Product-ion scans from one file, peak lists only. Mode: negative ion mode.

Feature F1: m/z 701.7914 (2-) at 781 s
{96.9696 : 75 | 122.7139 : 9 | 143.7340 : 9 | 170.3930 : 9 | 176.9360 : 63 | 194.9465 : 100 | 216.9287 : 22 | 248.1700 : 10 | 473.6960 : 12 | 584.7453 : 11 | 602.7593 : 18 | 620.7719 : 40 | 664.7175 : 17 | 718.7523 : 71 | 816.7197 : 20 | 1113.6200 : 11}

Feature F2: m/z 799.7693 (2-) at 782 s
{138.5219 : 8 | 176.9361 : 18 | 190.9188 : 13 | 194.9464 : 100 | 282.2457 : 14 | 369.4238 : 16 | 548.2111 : 19 | 700.7307 : 23 | 718.7457 : 66 | 816.7252 : 69}

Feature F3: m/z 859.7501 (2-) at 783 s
{134.4382 : 11 | 162.3214 : 12 | 164.7900 : 11 | 176.9349 : 33 | 194.9467 : 100 | 213.6195 : 13 | 216.9283 : 15 | 244.1319 : 14 | 247.2406 : 14 | 247.3858 : 15 | 280.0711 : 16 | 313.3012 : 15 | 446.6859 : 16 | 463.3486 : 15 | 468.7059 : 19 | 539.4827 : 21 | 686.6983 : 20 | 740.7307 : 84 | 838.7105 : 89 | 936.6842 : 75}

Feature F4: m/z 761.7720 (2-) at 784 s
{108.1706 : 12 | 120.9816 : 14 | 150.4910 : 12 | 176.9360 : 68 | 194.9457 : 100 | 220.5876 : 13 | 229.6792 : 12 | 234.6357 : 15 | 279.6916 : 12 | 495.5812 : 15 | 740.7291 : 44 | 838.7051 : 65}

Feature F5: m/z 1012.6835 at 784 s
{78.9585 : 72 | 96.9695 : 77 | 337.2107 : 72 | 514.8261 : 73 | 541.5278 : 73 | 602.7560 : 100 | 865.7943 : 72}

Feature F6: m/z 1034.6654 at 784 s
{124.0959 : 75 | 135.1227 : 87 | 153.9755 : 89 | 181.8644 : 85 | 215.0527 : 86 | 359.1477 : 84 | 811.7205 : 100}

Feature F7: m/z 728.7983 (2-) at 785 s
{104.5413 : 7 | 125.8830 : 8 | 136.7665 : 8 | 145.3458 : 7 | 156.4244 : 9 | 176.9366 : 12 | 192.1570 : 9 | 194.9467 : 34 | 216.9292 : 10 | 235.3558 : 7 | 273.5985 : 7 | 307.5173 : 7 | 318.8757 : 10 | 336.8875 : 100 | 434.8649 : 40 | 456.8456 : 10 | 478.8300 : 10 | 576.8055 : 26 | 627.8937 : 9 | 674.7831 : 13}

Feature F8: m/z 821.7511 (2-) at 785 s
{176.9355 : 45 | 194.9467 : 100 | 216.9284 : 24 | 218.0207 : 17 | 247.7542 : 18 | 273.3765 : 21 | 375.9184 : 19 | 461.1246 : 22 | 539.4036 : 24 | 541.5416 : 25 | 602.5631 : 26 | 860.6827 : 100 | 958.6740 : 51}

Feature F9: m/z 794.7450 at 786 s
{56.9795 : 11 | 68.9270 : 11 | 96.9698 : 95 | 111.8663 : 18 | 176.9349 : 22 | 198.9184 : 22 | 216.9285 : 18 | 223.8116 : 14 | 302.9233 : 15 | 409.4197 : 15 | 464.7906 : 55 | 526.7462 : 73 | 544.7536 : 100 | 562.7660 : 26 | 580.7787 : 26 | 598.7884 : 32}

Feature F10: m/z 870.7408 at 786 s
{66.9533 : 15 | 96.9696 : 36 | 176.9358 : 73 | 194.9468 : 74 | 280.6880 : 16 | 332.2299 : 16 | 420.8282 : 20 | 442.8087 : 69 | 460.8161 : 78 | 478.8278 : 100 | 576.8035 : 36 | 617.1945 : 20}

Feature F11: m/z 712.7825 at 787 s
{78.9586 : 16 | 96.9694 : 100 | 113.0640 : 15 | 151.8265 : 13 | 176.9366 : 72 | 194.9467 : 94 | 300.7018 : 14 | 343.7889 : 14 | 364.3882 : 14 | 387.8531 : 14 | 480.6703 : 19 | 507.2261 : 17 | 560.2844 : 16 | 681.9731 : 16}

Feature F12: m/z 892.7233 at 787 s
{78.9591 : 25 | 91.0818 : 17 | 96.9695 : 84 | 114.1184 : 19 | 122.9396 : 16 | 130.1169 : 17 | 161.0301 : 21 | 194.9464 : 24 | 212.9065 : 19 | 216.9272 : 26 | 510.4787 : 22 | 526.7412 : 34 | 544.7556 : 91 | 580.7749 : 25 | 598.7861 : 100 | 632.0353 : 18 | 703.4145 : 21 | 771.2853 : 22}

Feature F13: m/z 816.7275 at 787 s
{85.9649 : 22 | 96.9694 : 100 | 105.9875 : 21 | 129.1219 : 29 | 323.0303 : 34 | 365.3752 : 26 | 540.7588 : 28 | 547.8535 : 26 | 548.7202 : 26 | 566.7384 : 44 | 584.7457 : 30}

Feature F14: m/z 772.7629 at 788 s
{78.9586 : 7 | 96.9696 : 47 | 125.9202 : 6 | 152.1134 : 7 | 176.9369 : 14 | 194.9470 : 27 | 216.9294 : 10 | 407.2019 : 8 | 424.7982 : 40 | 442.8076 : 100 | 460.8179 : 57 | 478.8289 : 52 | 522.7747 : 8 | 536.5657 : 8 | 540.7832 : 8 | 543.1838 : 7 | 620.4534 : 7 | 644.6372 : 8 | 722.5353 : 8}

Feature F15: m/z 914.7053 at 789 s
{96.9696 : 100 | 194.9460 : 34 | 243.7463 : 20 | 566.7411 : 47 | 584.7394 : 30 | 620.7671 : 41 | 635.4384 : 24 | 646.7018 : 30 | 903.8398 : 25}

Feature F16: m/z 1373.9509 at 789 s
{96.9697 : 12 | 101.0293 : 8 | 152.9957 : 67 | 161.1776 : 10 | 227.2025 : 61 | 253.2175 : 98 | 281.2489 : 100 | 363.1946 : 15 | 407.2163 : 13 | 645.4503 : 33 | 671.4675 : 38 | 1112.2679 : 10 | 1121.4857 : 12 | 1373.9403 : 55}

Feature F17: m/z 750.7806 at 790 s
{64.9918 : 5 | 92.9649 : 6 | 96.9696 : 38 | 176.9354 : 21 | 194.9465 : 39 | 198.9181 : 8 | 216.9289 : 25 | 291.7380 : 7 | 318.8764 : 15 | 336.8888 : 8 | 340.8599 : 7 | 402.8119 : 9 | 420.8237 : 56 | 427.7855 : 8 | 438.8341 : 59 | 456.8453 : 100}

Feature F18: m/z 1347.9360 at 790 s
{114.0408 : 22 | 124.9817 : 20 | 152.9960 : 99 | 194.9447 : 26 | 227.2020 : 75 | 253.2180 : 39 | 255.2331 : 89 | 281.2487 : 100 | 284.2407 : 19 | 363.1956 : 27 | 608.4143 : 22 | 645.4547 : 26 | 775.0175 : 20 | 861.1196 : 23 | 1347.9290 : 78}

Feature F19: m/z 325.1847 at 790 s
{58.9804 : 1 | 89.0975 : 1 | 95.0041 : 1 | 172.0974 : 1 | 183.0123 : 2 | 325.1846 : 100}

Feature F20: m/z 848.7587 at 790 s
{91.0111 : 12 | 96.9695 : 28 | 174.9746 : 17 | 194.9464 : 57 | 239.0995 : 14 | 420.8293 : 17 | 438.8354 : 17 | 456.8489 : 100}

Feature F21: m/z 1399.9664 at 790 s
{152.9958 : 44 | 253.2173 : 100 | 281.2487 : 83 | 389.2117 : 25 | 407.2220 : 6 | 417.2412 : 15 | 671.4651 : 50 | 727.4885 : 5 | 1399.9651 : 61}

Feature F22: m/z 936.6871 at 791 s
{113.0315 : 69 | 491.1946 : 73 | 686.7043 : 100 | 744.4133 : 77 | 921.0314 : 78}

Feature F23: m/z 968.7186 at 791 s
{86.9308 : 16 | 96.9697 : 26 | 107.0665 : 18 | 123.9744 : 18 | 176.9359 : 37 | 194.9464 : 44 | 325.3265 : 18 | 349.7789 : 25 | 409.9175 : 18 | 460.8198 : 43 | 536.8436 : 25 | 576.8060 : 100 | 882.5632 : 23}

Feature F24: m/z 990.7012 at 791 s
{174.8835 : 20 | 308.3439 : 22 | 402.9983 : 20 | 529.5864 : 24 | 580.7769 : 34 | 598.7891 : 100 | 677.8698 : 23 | 957.7358 : 22}

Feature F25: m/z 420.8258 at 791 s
{80.9649 : 100 | 104.0128 : 17 | 176.0158 : 18 | 176.9753 : 17 | 221.8027 : 19 | 290.2444 : 20}

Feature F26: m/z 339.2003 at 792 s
{96.9695 : 2 | 215.7969 : 2 | 238.1201 : 2 | 302.8707 : 2 | 339.2000 : 100}

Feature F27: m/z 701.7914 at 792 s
{83.9083 : 11 | 96.9697 : 100 | 159.9717 : 12 | 176.9363 : 49 | 194.9468 : 63 | 216.9283 : 14 | 645.1217 : 13}

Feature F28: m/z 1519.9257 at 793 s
{253.2170 : 28 | 281.2492 : 22 | 417.2398 : 7 | 729.5098 : 7 | 829.4458 : 13 | 1421.9519 : 100}

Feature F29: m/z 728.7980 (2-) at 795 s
{194.9463 : 17 | 201.3552 : 10 | 220.6471 : 9 | 318.8786 : 17 | 336.8879 : 100 | 351.0615 : 10 | 434.8615 : 32 | 576.7999 : 18 | 609.6705 : 10 | 798.3313 : 9 | 963.6395 : 10 | 968.0019 : 11}

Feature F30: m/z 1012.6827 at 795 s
{96.9694 : 90 | 300.1627 : 71 | 405.9530 : 71 | 542.3790 : 84 | 670.2817 : 91 | 916.2611 : 100}

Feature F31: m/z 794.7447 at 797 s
{67.9718 : 45 | 96.9698 : 100 | 194.9633 : 43 | 216.9291 : 59 | 464.7880 : 76 | 544.7539 : 92 | 562.7657 : 78}

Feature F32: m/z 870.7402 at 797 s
{68.9180 : 23 | 73.0282 : 35 | 96.9696 : 48 | 194.9475 : 40 | 200.2438 : 25 | 234.7447 : 23 | 356.9280 : 30 | 442.8089 : 99 | 460.8160 : 100 | 478.8274 : 57 | 576.8029 : 91 | 790.7292 : 30}

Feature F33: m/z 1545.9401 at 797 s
{169.0150 : 6 | 241.2529 : 6 | 253.2165 : 9 | 279.2324 : 16 | 281.2498 : 15 | 302.4694 : 7 | 497.7676 : 7 | 513.3370 : 8 | 829.4606 : 19 | 855.4702 : 11 | 953.6113 : 8 | 1248.5712 : 9 | 1447.9634 : 100}

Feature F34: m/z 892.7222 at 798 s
{71.8811 : 20 | 96.9698 : 41 | 113.9585 : 21 | 158.9575 : 19 | 176.9342 : 27 | 216.9287 : 22 | 389.3491 : 22 | 520.7126 : 27 | 544.7534 : 41 | 580.7750 : 44 | 598.7863 : 100 | 601.2280 : 28 | 886.5827 : 25}

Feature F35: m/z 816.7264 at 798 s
{57.2598 : 43 | 59.8576 : 49 | 63.6205 : 50 | 69.3524 : 41 | 84.4091 : 42 | 87.1434 : 39 | 90.5490 : 47 | 91.3239 : 100 | 409.6190 : 55 | 646.7024 : 78}

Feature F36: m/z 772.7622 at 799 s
{75.8900 : 9 | 94.8937 : 9 | 96.9695 : 36 | 106.9289 : 9 | 151.1191 : 9 | 176.8575 : 10 | 176.9361 : 12 | 194.9461 : 36 | 216.9295 : 11 | 376.0220 : 12 | 401.2665 : 12 | 424.7965 : 52 | 442.8066 : 100 | 456.8142 : 9 | 460.8192 : 65 | 478.8303 : 75 | 479.2895 : 10 | 501.7529 : 10 | 522.7695 : 15 | 576.8093 : 15 | 604.9701 : 11 | 727.9716 : 12}

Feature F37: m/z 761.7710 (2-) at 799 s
{137.4599 : 16 | 158.2804 : 13 | 176.9365 : 28 | 194.9469 : 100 | 209.0204 : 14 | 262.1614 : 15 | 441.6009 : 14 | 518.0231 : 15 | 541.6788 : 17 | 838.7067 : 52 | 893.9061 : 18}

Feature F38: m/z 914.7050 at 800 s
{118.0787 : 82 | 130.9551 : 75 | 194.9459 : 80 | 251.0570 : 89 | 315.1019 : 87 | 335.8271 : 70 | 459.3376 : 90 | 507.0608 : 88 | 666.2689 : 84 | 776.0846 : 100 | 794.9648 : 97}

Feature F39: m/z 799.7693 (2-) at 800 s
{131.7230 : 12 | 145.8431 : 11 | 147.4938 : 12 | 176.9354 : 77 | 184.7201 : 13 | 194.9468 : 100 | 203.4777 : 15 | 216.9276 : 17 | 229.7954 : 14 | 279.8776 : 13 | 333.1628 : 17 | 409.1218 : 18 | 512.6430 : 20 | 540.9103 : 19 | 700.7314 : 28 | 718.7504 : 74 | 816.7229 : 96 | 948.4840 : 25 | 1133.2271 : 23}

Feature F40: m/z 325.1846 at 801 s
{183.0121 : 1 | 283.7586 : 1 | 325.1846 : 100}

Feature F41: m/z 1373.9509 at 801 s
{96.9693 : 20 | 152.9955 : 38 | 227.2020 : 29 | 253.2180 : 94 | 255.2328 : 100 | 281.2478 : 89 | 1104.4561 : 22 | 1259.9238 : 24}

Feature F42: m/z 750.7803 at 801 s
{91.0835 : 5 | 96.9697 : 41 | 176.9363 : 9 | 194.9468 : 37 | 198.9190 : 6 | 216.9282 : 31 | 318.8759 : 7 | 333.3953 : 6 | 336.8843 : 9 | 402.8141 : 8 | 420.8248 : 53 | 438.8351 : 45 | 456.8463 : 100 | 483.0074 : 6 | 555.0834 : 7 | 676.3679 : 6}

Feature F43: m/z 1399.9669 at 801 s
{96.9697 : 16 | 152.9956 : 26 | 190.9539 : 12 | 193.8960 : 11 | 227.2029 : 19 | 253.2171 : 81 | 255.2334 : 49 | 279.2321 : 49 | 281.2485 : 91 | 317.7193 : 10 | 389.2092 : 26 | 415.2249 : 13 | 417.2374 : 16 | 671.4655 : 25 | 1002.1880 : 14 | 1193.3184 : 15 | 1399.9562 : 100}

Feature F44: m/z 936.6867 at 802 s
{96.9691 : 94 | 197.9617 : 85 | 197.9837 : 92 | 252.9892 : 89 | 408.2871 : 99 | 519.2990 : 100 | 665.8611 : 94 | 768.6266 : 96}

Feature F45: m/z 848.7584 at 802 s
{88.9537 : 9 | 96.9696 : 24 | 176.9356 : 21 | 194.9469 : 54 | 261.2984 : 13 | 333.6712 : 10 | 420.8267 : 18 | 438.8353 : 26 | 456.8463 : 100 | 803.1663 : 14}

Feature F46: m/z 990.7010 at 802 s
{79.9986 : 15 | 176.9349 : 17 | 544.7559 : 74 | 562.7691 : 31 | 580.7838 : 19 | 598.7859 : 100 | 733.7278 : 22 | 745.5308 : 23}

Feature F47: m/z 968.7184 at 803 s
{96.9697 : 28 | 129.0577 : 17 | 138.9623 : 17 | 194.9464 : 38 | 221.0635 : 16 | 296.3082 : 14 | 311.7457 : 14 | 327.6655 : 14 | 395.4697 : 14 | 442.8046 : 24 | 460.8146 : 51 | 541.2188 : 20 | 576.8051 : 100 | 719.5486 : 21}

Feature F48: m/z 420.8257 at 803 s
{68.0465 : 18 | 80.9649 : 100 | 91.0561 : 19 | 173.2216 : 22 | 201.1958 : 20 | 239.1402 : 24}

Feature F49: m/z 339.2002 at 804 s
{68.9839 : 2 | 73.9130 : 2 | 96.9696 : 4 | 267.3041 : 2 | 302.8666 : 3 | 319.1359 : 2 | 339.2002 : 100}

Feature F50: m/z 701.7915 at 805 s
{56.0052 : 11 | 74.0253 : 12 | 78.9586 : 13 | 96.9697 : 100 | 176.9355 : 30 | 194.9465 : 63 | 426.8231 : 15 | 469.1353 : 13}

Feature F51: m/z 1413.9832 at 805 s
{152.9959 : 82 | 200.0346 : 18 | 253.2176 : 88 | 267.2342 : 62 | 281.2487 : 98 | 389.2105 : 23 | 573.3932 : 20 | 685.4828 : 34 | 692.6287 : 19 | 1413.9700 : 100}

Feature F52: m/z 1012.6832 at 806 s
{79.0415 : 63 | 81.9839 : 62 | 96.9700 : 100 | 122.1574 : 60 | 169.9028 : 58 | 194.9441 : 72 | 298.1347 : 67 | 537.1904 : 80 | 620.7768 : 72 | 996.0477 : 80}

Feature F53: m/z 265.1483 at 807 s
{91.3167 : 3 | 96.9601 : 27 | 265.1479 : 100}

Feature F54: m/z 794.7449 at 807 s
{96.9696 : 100 | 134.1026 : 18 | 155.9296 : 18 | 194.9461 : 29 | 198.1860 : 18 | 198.9181 : 26 | 216.9286 : 19 | 442.8036 : 30 | 443.8687 : 18 | 464.7903 : 28 | 526.7477 : 100 | 544.7547 : 78 | 562.7634 : 35 | 580.7773 : 31 | 598.7908 : 30 | 700.2370 : 24}

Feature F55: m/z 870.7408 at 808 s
{72.9031 : 18 | 96.9695 : 99 | 176.9354 : 36 | 194.9467 : 82 | 216.9281 : 30 | 249.2643 : 22 | 255.9299 : 24 | 347.1143 : 21 | 366.6602 : 24 | 422.0844 : 23 | 442.8065 : 100 | 460.8169 : 44 | 478.8294 : 79 | 576.8032 : 50 | 677.6398 : 22 | 695.1003 : 23}

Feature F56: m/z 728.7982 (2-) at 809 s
{112.0211 : 8 | 113.0945 : 8 | 147.7922 : 9 | 163.6067 : 8 | 176.9348 : 9 | 194.9464 : 52 | 198.9188 : 9 | 242.2546 : 10 | 300.8645 : 10 | 318.8764 : 37 | 336.8871 : 100 | 426.4954 : 8 | 434.8653 : 54 | 440.6311 : 11 | 469.3853 : 10 | 576.8032 : 19}

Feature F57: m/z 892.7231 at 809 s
{96.9699 : 17 | 198.9194 : 22 | 376.1605 : 18 | 544.7559 : 100 | 548.8977 : 18 | 562.7657 : 40 | 580.7824 : 27 | 593.1810 : 19 | 598.7878 : 77 | 611.7549 : 22 | 754.8623 : 21}

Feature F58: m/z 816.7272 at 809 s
{91.0717 : 43 | 96.9695 : 100 | 176.9373 : 44 | 198.9169 : 43 | 548.7251 : 64}

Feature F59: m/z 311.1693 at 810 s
{183.0119 : 2 | 228.9288 : 1 | 311.1689 : 100}

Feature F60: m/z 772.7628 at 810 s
{62.0393 : 5 | 78.9587 : 9 | 96.9697 : 41 | 176.9365 : 25 | 194.9464 : 33 | 216.9284 : 10 | 424.7967 : 40 | 442.8075 : 100 | 460.8159 : 43 | 478.8273 : 56 | 522.7747 : 23 | 541.4616 : 7 | 576.8051 : 9}

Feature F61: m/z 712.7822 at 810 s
{73.8862 : 11 | 78.9586 : 11 | 91.0226 : 9 | 96.9697 : 100 | 113.9932 : 10 | 176.9361 : 68 | 194.9468 : 69 | 216.9289 : 13 | 264.9730 : 11 | 515.0623 : 13 | 536.8605 : 14}

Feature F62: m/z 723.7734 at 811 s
{78.9585 : 21 | 96.9697 : 100 | 120.0829 : 15 | 176.9360 : 28 | 194.9470 : 60 | 216.9285 : 18}

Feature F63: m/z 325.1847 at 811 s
{93.8610 : 1 | 156.1050 : 1 | 183.0119 : 1 | 325.1848 : 100}

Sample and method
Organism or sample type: Homo sapiens
Acquired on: Thermo Q Exactive Orbitrap
Study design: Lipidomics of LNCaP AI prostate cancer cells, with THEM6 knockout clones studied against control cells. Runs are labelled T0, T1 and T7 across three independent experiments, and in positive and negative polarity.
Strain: LNCaP AI
Extract: butanol-methanol (1:1)
Method: negative polarity, reversed-phase C18
Material: LNCaP AI cells
This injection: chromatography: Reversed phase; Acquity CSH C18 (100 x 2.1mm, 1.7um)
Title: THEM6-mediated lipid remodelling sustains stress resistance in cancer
